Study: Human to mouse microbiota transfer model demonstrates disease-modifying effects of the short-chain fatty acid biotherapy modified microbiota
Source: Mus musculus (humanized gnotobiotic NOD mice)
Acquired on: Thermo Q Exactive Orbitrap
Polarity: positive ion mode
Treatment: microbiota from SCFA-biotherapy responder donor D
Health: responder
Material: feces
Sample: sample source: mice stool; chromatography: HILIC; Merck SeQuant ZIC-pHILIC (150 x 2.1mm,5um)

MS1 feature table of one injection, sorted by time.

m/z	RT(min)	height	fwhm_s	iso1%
133.1168	11.92	2.3e6	57	-
419.1785	11.92	1.3e6	17	-
266.1135	11.92	1.1e6	19	-
246.0974	11.93	4.0e6	62	-
347.1244	11.93	2.6e6	31	-
244.1185	11.93	2.0e6	28	-
319.1505	11.93	1.8e6	31	-
310.1503	11.93	1.1e6	36	-
319.0994	11.95	2.6e6	48	-
273.1073	11.96	3.1e6	44	-
318.1675	11.96	2.1e6	23	24
188.0382	11.96	1.1e6	13	-
417.1920	11.96	1.1e6	37	-
336.0672	11.98	1.7e6	20	-
284.1248	11.98	1.4e6	19	-
331.0990	11.98	1.2e6	73	-
238.0715	11.99	5.2e6	27	-
183.0658	11.99	3.0e6	16	-
253.0821	11.99	2.0e6	18	-
212.1288	11.99	1.3e6	11	-
262.1654	11.99	1.3e6	64	-
276.0965	11.99	1.1e6	26	-
292.1033	12.01	4.5e6	46	-
165.0552	12.01	3.1e6	15	-
144.0771	12.01	2.5e6	16	-
293.1499	12.01	1.2e6	20	-
288.2038	12.03	1.4e6	31	-
386.1509	12.03	1.3e6	24	-
329.0844	12.03	1.2e6	55	-
234.0437	12.03	1.1e6	16	-
209.1397	12.04	2.4e6	17	-
164.0459	12.04	1.6e6	23	-
331.1286	12.04	1.6e6	39	-
224.0559	12.04	1.5e6	16	-
300.1204	12.04	1.4e6	28	-
264.1448	12.04	1.3e6	27	-
213.1239	12.06	5.1e6	23	-
234.0777	12.06	3.4e6	58	-
217.1553	12.06	2.3e6	17	-
104.0708	12.06	2.1e6	20	-
185.0927	12.06	1.5e6	24	-
427.1835	12.06	1.5e6	21	-
285.0545	12.06	1.4e6	14	-
209.0926	12.06	1.1e6	19	-
260.1973	12.07	2.5e6	17	-
206.0452	12.09	2.8e6	37	-
401.1672	12.09	1.7e6	61	-
304.1029	12.09	1.5e6	55	-
240.1433	12.10	1.6e6	13	-
404.1658	12.10	1.1e6	40	-
187.0720	12.12	4.1e6	16	-
170.0929	12.12	3.8e6	15	-
304.1391	12.12	2.2e6	26	-
225.1238	12.12	1.2e6	37	-
204.1237	12.13	5.5e6	26	-
325.1006	12.13	4.8e6	16	-
196.0611	12.13	2.6e6	30	-
352.1508	12.13	2.1e6	25	-
159.0769	12.13	1.4e6	27	-
363.1408	12.15	1.8e6	17	-
302.1830	12.15	1.3e6	17	-
374.0413	12.15	1.3e6	16	-
246.0613	12.15	1.2e6	13	-
346.2088	12.15	1.2e6	10	-
304.1222	12.16	3.1e6	20	-
279.1315	12.16	1.6e6	16	-
319.1327	12.16	1.6e6	24	-
398.1404	12.16	1.4e6	32	-
261.1088	12.18	2.3e6	40	-
218.1391	12.19	1.5e6	37	-
326.1453	12.19	1.1e6	28	-
254.1240	12.19	1.1e6	37	-
242.1141	12.21	3.8e6	42	-
271.1411	12.21	3.4e6	18	-
341.1477	12.21	2.8e6	19	-
287.1603	12.21	2.4e6	16	-
204.0983	12.21	1.7e6	25	-
348.1426	12.21	1.7e6	19	-
316.1517	12.21	1.5e6	37	-
173.1119	12.21	1.2e6	15	-
285.1572	12.21	1.2e6	57	-
355.1629	12.22	2.0e6	30	-
217.1186	12.22	1.8e6	18	-
200.0924	12.24	3.6e6	21	-
411.0574	12.24	2.7e6	56	-
310.1149	12.24	2.6e6	17	-
225.0745	12.24	1.5e6	31	-
280.1042	12.24	1.4e6	34	-
203.1396	12.25	5.3e6	15	-
383.0430	12.25	2.0e6	18	-
228.0332	12.25	2.0e6	19	-
254.1502	12.27	2.0e6	15	-
425.1769	12.27	1.5e6	14	-
447.1597	12.27	1.4e6	16	-
339.1173	12.27	1.1e6	53	-
372.1957	12.28	1.5e6	15	-
247.0796	12.28	1.4e6	68	-
241.1299	12.30	5.9e6	17	12
318.0814	12.30	4.9e6	24	-
304.1527	12.30	2.9e6	26	-
222.0769	12.30	1.6e6	24	-
263.1123	12.30	1.6e6	16	-
181.0977	12.30	1.5e6	16	-
332.1707	12.30	1.4e6	26	-
313.1384	12.30	1.3e6	74	-
388.2560	12.30	1.2e6	13	-
347.0959	12.32	5.4e6	29	-
340.1617	12.32	1.6e6	17	-
269.1500	12.32	1.1e6	23	-
399.1778	12.33	2.4e6	19	-
291.1552	12.35	4.0e6	54	-
194.1030	12.35	1.8e6	17	-
295.0921	12.35	1.4e6	46	-
257.0750	12.35	1.3e6	15	-
402.1510	12.35	1.2e6	4	-
252.1447	12.35	1.1e6	29	-
274.1401	12.36	4.2e6	16	-
360.1651	12.36	2.3e6	35	-
224.1285	12.36	1.8e6	17	-
371.1437	12.38	2.6e6	22	-
409.1817	12.38	2.3e6	14	-
203.0534	12.38	1.7e6	27	-
168.0693	12.38	1.2e6	9	-
357.1789	12.39	4.6e6	22	18
346.1617	12.39	1.7e6	16	-
245.1136	12.41	4.0e6	66	-
206.0664	12.42	3.2e6	12	-
173.0561	12.42	2.1e6	17	-
288.1917	12.42	1.6e6	15	-
275.1605	12.42	1.5e6	17	-
313.1531	12.42	1.3e6	15	-
538.1751	12.42	1.2e6	16	-
425.2400	12.44	2.8e6	14	-
253.1551	12.45	2.5e6	14	-
410.1668	12.45	1.6e6	34	-
266.1242	12.45	1.2e6	41	-
231.1708	12.45	1.1e6	18	-
148.0971	12.47	4.1e6	23	-
174.0391	12.47	4.0e6	15	-
211.1061	12.47	2.9e6	15	-
323.1604	12.47	1.6e6	15	-
328.1387	12.47	1.3e6	18	-
202.0714	12.48	5.9e6	19	-
216.1236	12.48	2.6e6	19	-
219.1343	12.48	2.2e6	22	-
291.1190	12.48	2.1e6	30	-
345.1290	12.48	1.9e6	30	-
262.0925	12.48	1.9e6	28	-
334.1253	12.48	1.7e6	54	-
266.1118	12.48	1.5e6	20	-
195.0382	12.48	1.3e6	13	-
587.1384	12.48	1.2e6	22	-
430.1940	12.48	1.2e6	30	-
288.1205	12.50	1.5e6	19	-
309.1296	12.50	1.2e6	19	-
145.0610	12.50	1.2e6	19	-
276.0966	12.50	1.1e6	15	-
258.1338	12.51	5.8e6	16	-
240.1234	12.51	5.7e6	15	-
146.1179	12.51	3.8e6	13	-
565.1556	12.51	3.4e6	25	33
307.0928	12.51	2.4e6	16	-
305.0849	12.51	2.0e6	17	-
276.1435	12.51	1.8e6	18	-
134.0814	12.51	1.7e6	17	-
314.1718	12.51	1.6e6	15	-
267.1204	12.51	1.5e6	14	-
302.1224	12.51	1.3e6	23	-
358.1362	12.51	1.3e6	25	-
244.1295	12.53	5.4e6	20	-
367.1511	12.53	1.9e6	21	-
361.2087	12.53	1.3e6	43	-
341.1334	12.53	1.1e6	23	-
359.1630	12.54	1.9e6	11	-
316.0857	12.54	1.1e6	32	-
343.1635	12.56	2.4e6	16	-
246.0376	12.57	1.6e6	23	-
407.1663	12.59	3.7e6	15	-
116.1029	12.59	2.5e6	6	-
369.1653	12.59	1.3e6	22	-
389.1680	12.59	1.2e6	15	-
701.4935	12.60	2.2e6	34	-
340.1246	12.60	1.4e6	28	-
157.0975	12.60	1.1e6	16	-
475.3262	12.62	3.3e6	149	41
295.1275	12.62	1.9e6	27	-
285.1046	12.62	1.6e6	6	-
245.1498	12.62	1.4e6	33	-
168.9464	12.62	1.2e6	46	-
427.2449	12.62	1.2e6	17	-
160.0349	12.62	1.1e6	12	-
116.0596	12.63	5.0e6	11	-
162.0554	12.63	3.7e6	16	-
224.0556	12.63	3.2e6	15	-
306.0810	12.63	2.8e6	17	-
200.1764	12.63	2.1e6	19	-
200.0276	12.63	1.6e6	12	-
132.0657	12.63	1.3e6	22	-
329.1834	12.63	1.2e6	25	-
149.0874	12.63	1.1e6	7	-
268.0929	12.65	5.1e6	42	17
117.0682	12.65	3.9e6	16	-
289.1391	12.65	3.2e6	25	-
379.1713	12.65	2.5e6	16	-
259.1656	12.65	1.8e6	15	-
366.1302	12.65	1.4e6	27	-
274.1491	12.65	1.3e6	14	-
196.0974	12.66	5.7e6	14	16
362.1754	12.66	5.1e6	28	-
138.0527	12.66	3.5e6	19	-
175.0605	12.66	2.8e6	20	-
327.1575	12.66	2.3e6	18	-
224.0924	12.66	2.3e6	15	-
357.1414	12.66	2.1e6	25	-
390.1874	12.66	2.1e6	13	-
345.1783	12.66	1.4e6	15	-
247.1655	12.68	2.2e6	15	-
354.0577	12.68	1.6e6	17	-
428.1417	12.68	1.4e6	27	-
407.1053	12.68	1.3e6	50	-
280.0602	12.68	1.2e6	9	-
383.2295	12.68	1.1e6	26	-
230.0777	12.69	5.6e6	17	-
422.1658	12.69	1.4e6	5	-
173.0925	12.71	3.3e6	28	-
252.0596	12.71	2.5e6	16	-
340.1871	12.72	2.8e6	17	-
214.1191	12.72	2.2e6	24	-
221.1219	12.72	1.1e6	34	-
299.1363	12.74	3.7e6	21	-
383.1543	12.74	2.7e6	21	-
231.0805	12.74	1.7e6	12	-
363.1770	12.74	1.5e6	25	-
333.1778	12.74	1.3e6	34	-
190.1189	12.74	1.1e6	8	-
299.1602	12.74	1.1e6	40	-
186.1129	12.75	2.2e6	16	-
322.1879	12.75	1.9e6	20	-
331.1504	12.75	1.5e6	32	-
465.2098	12.75	1.5e6	17	-
166.0727	12.75	1.4e6	19	-
257.1374	12.75	1.4e6	29	-
308.1608	12.75	1.2e6	25	-
195.1133	12.75	1.2e6	15	-
427.1848	12.75	1.1e6	31	-
389.1675	12.75	1.1e6	38	-
180.0871	12.77	4.6e6	18	-
365.1738	12.77	3.3e6	15	37
337.1622	12.77	2.2e6	25	-
344.1557	12.77	1.9e6	15	-
210.0978	12.78	3.0e6	16	-
245.0636	12.78	2.8e6	31	-
248.1247	12.78	2.2e6	15	-
247.0583	12.78	2.0e6	21	-
403.1817	12.78	1.5e6	47	-
248.1497	12.78	1.3e6	15	-
338.1675	12.78	1.1e6	8	-
421.1634	12.78	1.1e6	14	-
437.1273	12.80	2.5e6	20	-
133.0495	12.80	2.0e6	15	-
172.0721	12.80	1.5e6	15	-
463.1500	12.80	1.3e6	37	-
189.0875	12.81	5.9e6	15	-
259.0923	12.81	2.8e6	22	-
278.0640	12.81	2.3e6	13	-
344.1942	12.81	1.9e6	20	-
176.6032	12.81	1.5e6	12	-
256.1045	12.81	1.4e6	5	-
702.4967	12.81	1.1e6	53	-
143.0818	12.83	3.2e6	14	-
411.2245	12.83	2.0e6	30	-
375.1402	12.83	1.3e6	10	-
349.1122	12.84	2.9e6	16	-
160.1077	12.84	2.5e6	14	-
240.1089	12.84	2.1e6	24	-
298.1147	12.84	1.7e6	20	-
439.1870	12.84	1.5e6	62	-
372.1420	12.84	1.3e6	48	-
256.0457	12.84	1.2e6	11	-
215.0531	12.86	5.2e6	23	-
210.1129	12.86	2.5e6	23	-
432.1722	12.86	2.3e6	15	-
226.0826	12.86	2.2e6	13	-
256.1277	12.86	1.2e6	5	-
387.1769	12.86	1.1e6	65	-
169.0282	12.86	1.1e6	14	-
331.1139	12.88	1.7e6	18	-
298.1291	12.88	1.5e6	22	-
425.2404	12.88	1.3e6	18	-
381.1651	12.88	1.3e6	40	-
260.1972	12.89	4.7e6	19	-
184.0722	12.89	1.6e6	15	-
399.1780	12.89	1.1e6	11	-
256.1180	12.91	2.5e6	20	-
267.0979	12.91	1.9e6	20	-
314.1714	12.91	1.1e6	15	-
269.1133	12.92	3.9e6	20	-
104.0708	12.92	2.7e6	15	-
311.1605	12.92	2.4e6	21	-
391.1875	12.92	2.2e6	20	-
227.1396	12.92	1.4e6	25	-
270.1091	12.92	1.1e6	15	-
174.0877	12.94	3.4e6	13	-
129.1025	12.94	2.6e6	22	-
343.1118	12.94	2.6e6	20	-
281.6353	12.94	1.9e6	18	42
206.1028	12.95	6.0e6	45	-
162.0903	12.95	1.9e6	3	-
147.0444	12.95	1.3e6	17	-
292.1388	12.97	2.5e6	20	-
350.0966	12.97	2.0e6	16	-
321.1298	12.98	3.6e6	22	-
207.0770	12.98	2.3e6	15	-
237.0975	12.98	1.9e6	15	-
243.0976	12.98	1.8e6	23	-
332.1463	12.98	1.1e6	9	-
182.0565	12.98	1.1e6	21	-
188.1035	13.00	3.8e6	22	-
260.0885	13.00	2.4e6	18	-
367.0283	13.00	1.6e6	13	-
234.1090	13.00	1.4e6	29	-
400.2183	13.00	1.1e6	19	-
136.0760	13.01	5.7e6	18	-
342.1404	13.01	3.7e6	37	16
275.1367	13.01	2.1e6	17	-
564.2136	13.01	1.8e6	19	-
226.0458	13.01	1.1e6	18	-
308.1349	13.03	5.1e6	30	-
330.1491	13.03	2.6e6	16	-
330.1158	13.03	2.5e6	22	-
569.1692	13.03	1.9e6	17	-
345.0463	13.04	6.0e6	15	15
284.1248	13.04	4.9e6	23	-
192.1090	13.04	3.9e6	16	-
319.1631	13.04	2.3e6	12	-
332.1941	13.04	1.8e6	12	-
348.1429	13.04	1.3e6	46	-
365.2019	13.04	1.1e6	14	-
231.1456	13.06	5.6e6	17	14
260.1128	13.06	4.0e6	18	-
288.1074	13.06	3.4e6	39	-
123.0444	13.06	2.5e6	17	-
161.0926	13.06	2.3e6	19	-
218.1393	13.06	2.2e6	20	-
208.1186	13.06	1.9e6	22	-
147.0768	13.06	1.6e6	24	-
119.0494	13.07	1.2e6	17	-
203.1033	13.09	3.0e6	24	-
144.1023	13.09	2.4e6	14	-
298.1021	13.09	1.7e6	21	-
494.1981	13.09	1.4e6	21	-
302.0871	13.09	1.3e6	41	-
347.1940	13.09	1.1e6	22	-
204.0983	13.10	1.6e6	23	-
168.0643	13.10	1.2e6	21	-
260.1495	13.12	2.9e6	15	-
247.1293	13.13	5.3e6	53	-
375.1990	13.13	1.2e6	14	-
418.1973	13.13	1.1e6	45	-
225.0376	13.15	2.6e6	17	-
335.1351	13.15	2.6e6	29	-
347.1251	13.15	2.1e6	38	-
216.0874	13.18	5.6e6	48	-
197.0908	13.18	2.1e6	21	-
336.0918	13.18	1.8e6	16	-
188.0925	13.18	1.8e6	25	-
321.1484	13.18	1.7e6	36	-
172.0673	13.18	1.6e6	17	-
231.0980	13.19	3.0e6	79	-
188.0359	13.19	1.9e6	19	-
390.1071	13.19	1.9e6	18	-
701.2109	13.19	1.2e6	17	-
259.1400	13.19	1.1e6	15	-
636.1225	13.21	1.7e6	18	-
274.1884	13.21	1.7e6	20	-
244.1185	13.21	1.6e6	17	-
313.1158	13.21	1.4e6	16	-
201.0876	13.22	3.8e6	26	-
408.1176	13.22	1.7e6	17	-
415.1719	13.22	1.2e6	21	-
399.1778	13.22	1.1e6	22	-
286.1765	13.24	2.4e6	14	-
239.1508	13.24	1.7e6	15	-
206.1394	13.24	1.3e6	17	-
246.0611	13.24	1.2e6	20	-
394.1717	13.24	1.1e6	19	-
301.1025	13.25	1.9e6	23	-
180.0775	13.25	1.4e6	13	-
358.1804	13.25	1.1e6	21	-
190.1192	13.27	6.1e6	15	-
217.1553	13.27	1.3e6	22	-
256.0934	13.29	2.7e6	23	-
287.1240	13.30	4.3e6	48	-
290.1505	13.30	1.5e6	15	-
187.0720	13.30	1.3e6	43	-
204.1432	13.30	1.3e6	15	-
291.1386	13.30	1.1e6	39	-
246.1817	13.33	2.4e6	17	-
287.0998	13.35	1.3e6	21	-
227.0645	13.35	1.2e6	17	-
